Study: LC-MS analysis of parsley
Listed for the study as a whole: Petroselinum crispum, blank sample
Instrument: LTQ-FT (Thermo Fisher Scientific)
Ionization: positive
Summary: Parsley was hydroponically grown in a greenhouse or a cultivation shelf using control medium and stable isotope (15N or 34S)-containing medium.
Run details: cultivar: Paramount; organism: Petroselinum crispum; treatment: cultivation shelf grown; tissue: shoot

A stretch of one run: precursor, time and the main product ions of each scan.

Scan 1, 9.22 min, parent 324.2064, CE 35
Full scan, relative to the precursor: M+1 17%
# dominant (60-100%)
268.180
# trace (0-5%)
212.057

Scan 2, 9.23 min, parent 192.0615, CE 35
# dominant (60-100%)
150.904
# major (25-60%)
173.969, 176.934
# minor (5-25%)
118.889, 136.040, 145.873, 148.071, 156.117, 163.979, 169.177, 171.040, 180.027
# trace (0-5%)
121.019

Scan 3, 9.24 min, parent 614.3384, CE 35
# dominant (60-100%)
567.933, 600.266, 601.532
# major (25-60%)
500.229, 526.109, 527.832, 570.693, 604.481
# minor (5-25%)
287.007, 500.962, 524.005, 540.966, 578.210, 596.393

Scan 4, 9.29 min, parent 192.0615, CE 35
# dominant (60-100%)
151.015, 156.144
# major (25-60%)
163.836, 170.863, 174.040, 176.951
# minor (5-25%)
118.836, 135.859, 144.951, 146.042, 148.165, 150.167, 169.037, 183.238

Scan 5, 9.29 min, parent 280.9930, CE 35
# dominant (60-100%)
239.875
# minor (5-25%)
237.041, 263.172, 265.153

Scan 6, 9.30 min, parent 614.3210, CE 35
# dominant (60-100%)
567.985
# major (25-60%)
569.025, 584.995, 585.992
# minor (5-25%)
472.401, 499.149, 500.204, 501.088, 524.825, 559.361, 560.229, 586.883, 605.739
# trace (0-5%)
562.111

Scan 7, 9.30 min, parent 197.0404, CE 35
# dominant (60-100%)
150.941
# major (25-60%)
156.010, 179.087
# minor (5-25%)
104.962, 110.876, 135.041, 138.032, 138.986, 152.980, 155.106, 160.992, 169.000, 173.954, 184.993

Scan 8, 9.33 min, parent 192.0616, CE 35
# dominant (60-100%)
151.034, 156.054
# major (25-60%)
164.112, 173.968, 176.917, 179.941
# minor (5-25%)
119.006, 123.141, 145.031, 150.167, 160.117, 168.916, 172.192, 173.202

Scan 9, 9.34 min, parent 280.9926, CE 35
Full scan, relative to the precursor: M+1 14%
# dominant (60-100%)
239.831
# minor (5-25%)
263.039
# trace (0-5%)
237.012, 257.054, 257.821

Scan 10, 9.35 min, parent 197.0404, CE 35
# dominant (60-100%)
156.020
# major (25-60%)
173.911, 179.032
# minor (5-25%)
84.945, 105.068, 138.024, 139.095, 151.026, 153.018, 169.027
# trace (0-5%)
119.152, 170.039, 171.857, 175.823

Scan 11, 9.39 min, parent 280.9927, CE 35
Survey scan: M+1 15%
# dominant (60-100%)
239.861
# minor (5-25%)
235.135, 236.970, 257.302, 269.011
# trace (0-5%)
223.830, 252.937, 258.007, 260.264, 265.067

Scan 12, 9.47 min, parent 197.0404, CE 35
# dominant (60-100%)
155.908
# minor (5-25%)
151.039, 153.021, 154.863, 168.963, 174.050
# trace (0-5%)
167.062, 179.040

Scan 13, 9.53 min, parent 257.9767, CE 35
# dominant (60-100%)
198.889
# major (25-60%)
216.905, 240.015
# minor (5-25%)
212.030, 215.757, 239.294

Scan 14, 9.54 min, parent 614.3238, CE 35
# dominant (60-100%)
567.878
# major (25-60%)
585.437
# minor (5-25%)
568.926, 584.432

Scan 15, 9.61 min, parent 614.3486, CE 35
# dominant (60-100%)
567.893
# minor (5-25%)
584.672, 585.550
# trace (0-5%)
568.826

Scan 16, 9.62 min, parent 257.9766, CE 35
# dominant (60-100%)
198.862, 239.955
# major (25-60%)
216.891
# minor (5-25%)
212.032, 239.089
# trace (0-5%)
214.079, 216.172, 234.218

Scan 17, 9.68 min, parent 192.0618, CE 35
# dominant (60-100%)
151.042, 155.999, 163.976
# major (25-60%)
136.141, 147.877, 171.114, 173.851
# minor (5-25%)
84.951, 121.096, 133.117, 145.038, 149.041, 150.033, 171.820

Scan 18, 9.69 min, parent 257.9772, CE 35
# dominant (60-100%)
198.895
# major (25-60%)
216.892, 239.989
# minor (5-25%)
211.962, 213.095, 214.074, 215.896, 238.907
# trace (0-5%)
230.883, 234.772

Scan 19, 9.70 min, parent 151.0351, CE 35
# dominant (60-100%)
109.880
# minor (5-25%)
127.913

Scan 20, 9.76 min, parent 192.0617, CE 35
# dominant (60-100%)
151.032
# major (25-60%)
148.023
# minor (5-25%)
119.123, 134.116, 146.041, 147.009, 163.049, 169.166
# trace (0-5%)
164.140

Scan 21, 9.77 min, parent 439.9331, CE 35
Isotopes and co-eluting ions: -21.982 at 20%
# dominant (60-100%)
324.906, 325.969
# major (25-60%)
239.963, 326.969, 393.269, 411.103, 426.803
# minor (5-25%)
198.963, 310.092, 342.847, 343.958, 367.067, 415.903, 421.229

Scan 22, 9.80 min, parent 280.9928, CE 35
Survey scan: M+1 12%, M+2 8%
# dominant (60-100%)
239.819
# trace (0-5%)
223.929, 235.063, 253.081, 263.080

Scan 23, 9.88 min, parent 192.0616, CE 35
# dominant (60-100%)
150.983
# major (25-60%)
148.023, 165.036
# minor (5-25%)
130.032, 146.052, 164.123, 165.826, 169.037, 170.938

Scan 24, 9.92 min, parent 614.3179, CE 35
# dominant (60-100%)
567.869
# major (25-60%)
585.345
# minor (5-25%)
214.960, 499.979, 500.894, 540.906, 556.957, 568.986, 584.383, 586.861
# trace (0-5%)
485.021, 498.939, 540.051, 572.429

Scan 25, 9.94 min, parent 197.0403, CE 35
# dominant (60-100%)
155.923
# minor (5-25%)
84.990, 150.990, 152.914, 154.961, 167.137, 168.993, 173.978
# trace (0-5%)
104.984, 138.081, 139.074, 179.077

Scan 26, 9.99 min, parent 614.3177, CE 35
# dominant (60-100%)
567.923
# major (25-60%)
585.565
# minor (5-25%)
214.996, 468.846, 500.032, 501.154, 540.866, 556.882, 558.130, 568.831, 572.799, 584.570, 586.693
# trace (0-5%)
484.915

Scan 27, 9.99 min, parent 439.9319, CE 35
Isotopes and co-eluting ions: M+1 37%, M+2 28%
# dominant (60-100%)
324.967, 325.984
# major (25-60%)
327.017, 343.927
# minor (5-25%)
310.141, 342.860, 366.210, 393.127, 394.139, 399.018, 411.017, 412.002, 421.090, 422.184

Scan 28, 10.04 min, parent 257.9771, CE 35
# dominant (60-100%)
198.991, 239.973
# major (25-60%)
216.819
# minor (5-25%)
212.023, 213.981, 234.793, 238.912
# trace (0-5%)
213.040, 215.928, 230.022

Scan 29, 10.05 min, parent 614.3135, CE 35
# dominant (60-100%)
567.843
# major (25-60%)
585.170
# minor (5-25%)
214.990, 469.113, 485.067, 499.849, 501.054, 516.678, 540.984, 556.815, 568.971, 572.780, 585.902, 586.681

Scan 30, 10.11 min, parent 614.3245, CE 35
# dominant (60-100%)
567.879
# major (25-60%)
585.418
# minor (5-25%)
501.003, 569.029
# trace (0-5%)
458.837, 499.172, 499.996, 556.771, 584.603, 586.785, 596.050

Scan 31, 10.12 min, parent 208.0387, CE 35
# dominant (60-100%)
167.067
# major (25-60%)
164.154, 184.970, 187.081
# minor (5-25%)
119.049, 137.989, 144.935, 149.933, 161.856, 165.132, 180.195, 191.841, 198.839, 202.846

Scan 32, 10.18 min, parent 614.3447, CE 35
# dominant (60-100%)
567.950
# minor (5-25%)
215.051, 458.992, 460.934, 498.909, 500.234, 500.901, 569.033, 584.650, 585.526, 586.190, 586.841, 596.043
# trace (0-5%)
514.765

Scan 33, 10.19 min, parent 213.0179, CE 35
# dominant (60-100%)
166.814, 195.001
# major (25-60%)
169.919, 172.009, 184.988, 185.935
# minor (5-25%)
127.068, 144.940, 148.813, 154.822, 168.982, 183.086, 184.110, 192.229

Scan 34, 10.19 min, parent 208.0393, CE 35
# dominant (60-100%)
166.926
# major (25-60%)
187.235, 190.033, 196.047
# minor (5-25%)
151.062, 152.113, 162.019, 164.029, 180.055, 181.211, 185.058, 193.235, 199.126, 204.822

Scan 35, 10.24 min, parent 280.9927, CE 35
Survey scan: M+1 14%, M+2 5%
# dominant (60-100%)
239.833
# minor (5-25%)
235.240, 263.151
# trace (0-5%)
256.998, 257.814

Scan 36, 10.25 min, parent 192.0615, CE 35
# dominant (60-100%)
150.958
# major (25-60%)
149.841, 156.069
# minor (5-25%)
163.992, 171.059, 174.037, 176.865, 180.173
# trace (0-5%)
83.994, 145.998

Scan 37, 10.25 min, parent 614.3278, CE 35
# dominant (60-100%)
567.862
# major (25-60%)
591.048
# minor (5-25%)
458.879, 460.209, 498.989, 501.104, 516.944, 540.782, 568.930, 583.872, 585.778, 586.899, 595.988, 599.532

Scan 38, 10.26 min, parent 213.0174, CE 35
# dominant (60-100%)
166.846
# major (25-60%)
172.010
# minor (5-25%)
169.918, 171.182, 192.198, 195.111
# trace (0-5%)
168.948, 183.073, 184.981

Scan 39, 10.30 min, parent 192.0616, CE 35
# dominant (60-100%)
150.894
# major (25-60%)
149.946
# minor (5-25%)
164.026, 171.197, 173.859, 176.935, 179.935
# trace (0-5%)
148.064

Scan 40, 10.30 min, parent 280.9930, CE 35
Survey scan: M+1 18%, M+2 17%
# dominant (60-100%)
239.843
# minor (5-25%)
257.713, 263.089
# trace (0-5%)
237.030, 256.938, 262.051, 265.134

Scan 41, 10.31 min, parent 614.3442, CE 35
# dominant (60-100%)
568.789, 570.859
# major (25-60%)
474.753, 499.247, 500.045, 501.050, 552.615, 567.970, 574.260, 577.571, 578.423, 584.435, 585.268, 595.985

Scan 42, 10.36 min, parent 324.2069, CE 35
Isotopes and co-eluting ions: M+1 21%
# dominant (60-100%)
268.174
# trace (0-5%)
212.142

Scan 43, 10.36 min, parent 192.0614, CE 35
# dominant (60-100%)
150.997
# major (25-60%)
149.910
# minor (5-25%)
156.139, 163.974, 174.000, 177.014, 183.004
# trace (0-5%)
145.994, 163.003

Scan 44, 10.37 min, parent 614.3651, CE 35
# dominant (60-100%)
568.079, 591.184, 600.871, 605.981, 607.698
# major (25-60%)
243.031, 302.270, 468.137, 499.282, 505.309, 597.048
# minor (5-25%)
540.764, 596.148, 605.353

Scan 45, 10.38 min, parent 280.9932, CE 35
# dominant (60-100%)
239.852
# minor (5-25%)
237.113, 260.061, 262.100, 263.013, 265.073
# trace (0-5%)
226.083, 243.909

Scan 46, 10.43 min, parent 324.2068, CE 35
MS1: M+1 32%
# dominant (60-100%)
268.156
# trace (0-5%)
212.137

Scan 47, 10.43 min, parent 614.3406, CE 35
# dominant (60-100%)
567.982, 571.095, 580.993, 604.166
# major (25-60%)
482.953, 500.768, 529.071, 583.167, 591.488, 595.794, 597.161, 598.331, 601.971, 603.551

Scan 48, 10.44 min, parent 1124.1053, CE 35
# dominant (60-100%)
991.742, 1107.729
# major (25-60%)
803.120, 1082.914
# minor (5-25%)
431.001, 790.977, 890.847, 972.395

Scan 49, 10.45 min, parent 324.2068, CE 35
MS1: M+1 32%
# dominant (60-100%)
268.149, 269.158
# trace (0-5%)
212.115, 213.090, 283.832, 306.952

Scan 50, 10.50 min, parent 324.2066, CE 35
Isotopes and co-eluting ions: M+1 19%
# dominant (60-100%)
268.188

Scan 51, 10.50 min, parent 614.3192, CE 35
# dominant (60-100%)
607.979
# major (25-60%)
568.047, 569.288, 570.309, 590.734, 591.897, 595.280, 596.307, 604.879
# minor (5-25%)
182.125, 292.054, 572.855, 586.917, 597.326

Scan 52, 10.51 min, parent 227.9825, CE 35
# dominant (60-100%)
186.970
# minor (5-25%)
209.999

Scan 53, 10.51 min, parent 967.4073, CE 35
# dominant (60-100%)
451.205, 833.924, 936.586, 957.712, 959.019
# major (25-60%)
882.826
# minor (5-25%)
820.647

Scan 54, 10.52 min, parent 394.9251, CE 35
# dominant (60-100%)
347.723, 349.225, 383.334, 386.216
# major (25-60%)
265.042, 322.978, 333.080, 335.139, 353.896, 359.127, 367.450, 371.668, 373.769, 376.179

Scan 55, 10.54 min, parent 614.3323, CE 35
# dominant (60-100%)
484.292, 539.693, 550.966
# major (25-60%)
368.080, 384.211, 385.198, 546.299, 564.817, 568.068
# minor (5-25%)
499.585, 501.565, 515.038, 578.124, 592.278

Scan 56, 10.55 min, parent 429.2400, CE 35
# dominant (60-100%)
383.028
# major (25-60%)
388.198, 408.747, 411.372
# minor (5-25%)
184.155, 275.197, 287.331, 313.130, 341.015, 357.013, 364.446, 398.268, 406.086, 407.706

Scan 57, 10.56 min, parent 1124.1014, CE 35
# dominant (60-100%)
992.337, 1078.071
# major (25-60%)
891.225
# minor (5-25%)
657.113, 779.200, 891.909

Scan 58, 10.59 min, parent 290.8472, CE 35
# dominant (60-100%)
206.844

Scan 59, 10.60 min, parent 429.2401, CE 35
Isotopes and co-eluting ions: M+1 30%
# dominant (60-100%)
292.824, 344.911
# major (25-60%)
360.854, 383.261, 411.436
# minor (5-25%)
272.978, 277.003, 283.218, 290.925, 299.174, 314.871, 322.257, 357.704, 410.386

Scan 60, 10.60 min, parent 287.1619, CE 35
# dominant (60-100%)
203.039
# minor (5-25%)
124.901, 202.220, 242.946, 246.000, 259.118, 269.217
# trace (0-5%)
198.868, 201.069, 222.946, 224.953, 233.057, 241.106, 268.261

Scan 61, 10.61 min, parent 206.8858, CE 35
# dominant (60-100%)
132.923, 151.015
# major (25-60%)
89.028, 144.911, 146.972, 164.965
# minor (5-25%)
119.100, 161.134, 162.137, 165.914, 171.114, 177.175, 179.099, 190.933

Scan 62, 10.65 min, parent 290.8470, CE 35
# dominant (60-100%)
206.790

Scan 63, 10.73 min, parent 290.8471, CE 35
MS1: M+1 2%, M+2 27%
# dominant (60-100%)
206.797

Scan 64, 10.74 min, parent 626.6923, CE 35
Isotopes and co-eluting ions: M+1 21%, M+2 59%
# dominant (60-100%)
542.534
# minor (5-25%)
458.585

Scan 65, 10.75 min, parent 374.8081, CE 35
# dominant (60-100%)
290.786

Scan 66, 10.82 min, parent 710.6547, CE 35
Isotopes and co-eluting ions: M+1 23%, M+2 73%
# dominant (60-100%)
542.669, 626.704
# major (25-60%)
624.758
# minor (5-25%)
291.220, 458.517, 536.645, 625.462

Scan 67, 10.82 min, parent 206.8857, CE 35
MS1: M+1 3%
# dominant (60-100%)
122.818

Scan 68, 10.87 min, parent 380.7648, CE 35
# dominant (60-100%)
296.727

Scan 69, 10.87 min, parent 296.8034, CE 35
# dominant (60-100%)
212.780

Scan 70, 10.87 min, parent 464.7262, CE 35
# dominant (60-100%)
380.716

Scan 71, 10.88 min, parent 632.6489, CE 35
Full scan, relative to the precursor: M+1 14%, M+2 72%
# dominant (60-100%)
548.504
# minor (5-25%)
380.720

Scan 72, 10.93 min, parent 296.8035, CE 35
# dominant (60-100%)
212.856

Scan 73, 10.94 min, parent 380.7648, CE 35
# dominant (60-100%)
296.815

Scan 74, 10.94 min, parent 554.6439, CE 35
# dominant (60-100%)
470.681
# trace (0-5%)
512.696

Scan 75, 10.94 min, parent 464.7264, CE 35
# dominant (60-100%)
380.724

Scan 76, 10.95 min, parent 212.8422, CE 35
# dominant (60-100%)
126.819, 150.033, 154.296

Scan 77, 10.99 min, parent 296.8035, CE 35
# dominant (60-100%)
212.804

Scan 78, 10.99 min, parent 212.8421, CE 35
# dominant (60-100%)
213.085

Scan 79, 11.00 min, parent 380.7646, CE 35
# dominant (60-100%)
296.784

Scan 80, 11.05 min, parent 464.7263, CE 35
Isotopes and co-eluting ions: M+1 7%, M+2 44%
# dominant (60-100%)
380.705

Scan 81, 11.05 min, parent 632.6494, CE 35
# dominant (60-100%)
548.503
# minor (5-25%)
380.740

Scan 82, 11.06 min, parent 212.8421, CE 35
# dominant (60-100%)
126.891
# minor (5-25%)
81.124, 194.632

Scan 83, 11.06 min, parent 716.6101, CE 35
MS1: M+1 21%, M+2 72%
# dominant (60-100%)
632.456
# minor (5-25%)
548.552

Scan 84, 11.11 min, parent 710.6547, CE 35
# dominant (60-100%)
542.703, 625.830, 626.709
# major (25-60%)
542.047
# minor (5-25%)
292.875, 458.357, 530.893, 544.764, 604.368, 623.685, 650.550
# trace (0-5%)
574.859, 624.772

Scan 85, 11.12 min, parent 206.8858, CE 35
# dominant (60-100%)
122.855

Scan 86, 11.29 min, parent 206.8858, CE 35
# dominant (60-100%)
122.826

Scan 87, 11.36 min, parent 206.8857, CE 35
# dominant (60-100%)
122.844

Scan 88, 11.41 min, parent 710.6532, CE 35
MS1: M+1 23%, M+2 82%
# dominant (60-100%)
626.597
# major (25-60%)
542.719, 664.364
# minor (5-25%)
206.988, 368.751, 542.093, 584.516, 604.665, 619.786, 636.824, 644.276, 654.987, 668.783
# trace (0-5%)
458.872

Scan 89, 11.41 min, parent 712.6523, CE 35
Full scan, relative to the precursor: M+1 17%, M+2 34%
# dominant (60-100%)
628.634
# major (25-60%)
544.576
# minor (5-25%)
460.818, 542.665, 666.484
# trace (0-5%)
670.315, 689.632

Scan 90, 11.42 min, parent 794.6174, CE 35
# dominant (60-100%)
542.625, 710.438
# major (25-60%)
626.484
# minor (5-25%)
458.100, 458.745, 748.543
# trace (0-5%)
624.665, 752.138

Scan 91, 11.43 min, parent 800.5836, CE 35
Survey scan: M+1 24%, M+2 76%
# dominant (60-100%)
716.496
# major (25-60%)
632.564
# minor (5-25%)
714.410, 715.470, 735.613, 754.437, 758.792
# trace (0-5%)
543.476, 546.814
